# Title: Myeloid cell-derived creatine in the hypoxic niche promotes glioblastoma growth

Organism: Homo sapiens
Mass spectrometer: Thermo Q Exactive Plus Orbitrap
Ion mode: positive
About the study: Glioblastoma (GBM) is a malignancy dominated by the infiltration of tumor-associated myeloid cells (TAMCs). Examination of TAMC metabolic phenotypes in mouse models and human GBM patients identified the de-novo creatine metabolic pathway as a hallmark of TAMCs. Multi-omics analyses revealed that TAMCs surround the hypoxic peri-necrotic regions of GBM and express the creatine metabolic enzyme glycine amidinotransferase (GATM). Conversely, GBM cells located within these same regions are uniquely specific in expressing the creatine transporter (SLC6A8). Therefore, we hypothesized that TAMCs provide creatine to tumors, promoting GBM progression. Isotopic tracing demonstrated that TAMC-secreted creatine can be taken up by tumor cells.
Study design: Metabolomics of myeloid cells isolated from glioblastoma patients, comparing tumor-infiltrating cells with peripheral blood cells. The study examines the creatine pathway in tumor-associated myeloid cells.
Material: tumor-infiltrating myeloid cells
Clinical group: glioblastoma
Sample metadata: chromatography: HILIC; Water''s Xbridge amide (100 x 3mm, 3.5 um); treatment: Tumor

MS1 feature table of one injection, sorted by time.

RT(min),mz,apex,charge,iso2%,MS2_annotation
10.74,378.0123,6.1e5,-,-,
10.74,632.9504,5.4e5,-,-,
10.77,731.9949,3.3e6,-,-,
10.77,690.9930,2.9e6,-,-,
10.77,227.9912,1.1e6,-,-,
10.77,398.9751,8.9e5,-,-,
10.77,148.0604,8.6e5,-,-,
10.77,433.0350,7.7e5,-,-,
10.77,147.0159,4.9e5,-,-,
10.80,661.9726,1.6e6,-,-,
10.80,66.3336,1.6e6,-,-,
10.80,418.9889,1.3e6,-,-,
10.80,773.4968,1.1e6,-,-,
10.80,67.2485,1.0e6,-,-,
10.80,66.3326,8.6e5,-,-,
10.80,390.9939,8.0e5,-,-,
10.80,457.9691,7.2e5,-,-,
10.80,650.9945,5.8e5,-,-,
10.83,433.0044,1.1e8,1,-,
10.83,538.9690,1.0e7,-,-,
10.83,784.9763,6.1e6,1,-,
10.83,268.9833,2.6e6,-,-,
10.83,527.4900,2.3e6,-,-,
10.83,813.9972,1.8e6,2,-,
10.83,650.4933,1.5e6,-,-,
10.83,703.9768,1.4e6,-,-,
10.83,350.9786,1.2e6,-,-,
10.83,622.9499,1.2e6,-,-,
10.83,375.9658,1.2e6,-,-,
10.83,75.4450,1.0e6,-,-,
10.83,106.9964,8.5e5,-,-,
10.83,82.0263,7.7e5,-,-,
10.83,761.5159,7.5e5,-,-,
10.83,826.4790,6.9e5,-,-,
10.83,744.4767,5.8e5,-,-,
10.83,435.9871,5.5e5,-,-,
10.83,285.9759,5.2e5,-,-,
10.83,591.9503,4.9e5,-,-,
10.86,64.0160,1.5e8,-,-,
10.86,515.0076,7.6e7,1,-,
10.86,597.0104,4.6e7,1,-,
10.86,679.0121,2.9e7,1,4,
10.86,761.0148,2.0e7,1,6,
10.86,843.0174,1.1e7,1,8,
10.86,620.9709,9.1e6,1,-,
10.86,526.9883,8.9e6,-,-,
10.86,567.9894,8.0e6,-,-,
10.86,866.9793,4.8e6,1,-,
10.86,720.0139,2.2e6,2,-,
10.86,638.0108,2.0e6,-,-,
10.86,802.0161,1.8e6,2,-,
10.86,854.9984,1.6e6,-,-,
10.86,743.9761,1.6e6,-,-,
10.86,104.9886,1.4e6,-,-,
10.86,517.9905,1.3e6,-,-,
10.86,432.9735,9.8e5,-,-,
10.86,556.0085,9.2e5,-,-,
10.86,786.9540,7.2e5,-,-,
10.86,472.9966,6.5e5,-,-,
10.86,75.4438,5.5e5,-,-,
10.86,599.9933,5.3e5,-,-,
10.86,896.0002,5.3e5,-,-,
10.89,106.0456,5.0e6,-,-,
10.89,579.9700,2.1e6,-,-,
10.89,485.9870,1.4e6,-,-,
10.89,64.0178,1.2e6,-,-,
10.89,105.0459,8.3e5,-,-,
10.89,527.9770,8.1e5,-,-,
10.89,458.9446,6.2e5,-,-,
10.92,270.9777,7.8e6,-,-,
10.95,128.9534,3.4e7,1,-,
10.95,250.9492,2.5e6,-,-,
10.95,518.9660,1.7e6,-,-,
10.95,376.9419,1.7e6,-,-,
10.95,187.0062,1.6e6,-,-,
10.95,436.9631,7.5e5,-,-,
10.95,332.9520,5.8e5,-,-,
10.95,188.9746,5.6e5,-,-,
10.98,106.9715,2.5e6,-,-,
10.98,210.9565,2.3e6,-,-,
10.98,120.9662,2.1e6,-,-,
10.98,294.9388,2.1e6,-,-,
10.98,147.9980,1.8e6,-,-,
10.98,272.9571,1.1e6,-,-,
10.98,247.0040,8.6e5,-,-,
10.98,104.0083,7.4e5,-,-,
10.98,242.9618,5.4e5,-,-,
11.01,64.0160,4.3e7,-,-,
11.01,178.0086,7.8e5,-,-,
11.01,329.0069,7.2e5,-,-,
11.01,234.9177,5.7e5,-,-,
11.05,136.0618,1.1e6,-,-,C5H6N5+
11.05,296.9181,5.6e5,-,-,
11.05,274.9362,4.8e5,-,-,
11.08,146.1651,2.4e6,1,-,spermidine; C7H19N3 [M+H]+
11.08,114.0662,2.0e6,-,-,C4H8N3O+
11.08,168.9460,8.9e5,-,-,
11.08,206.0274,6.7e5,-,-,
11.11,144.9274,1.6e6,-,-,
11.11,189.1790,5.6e5,-,-,
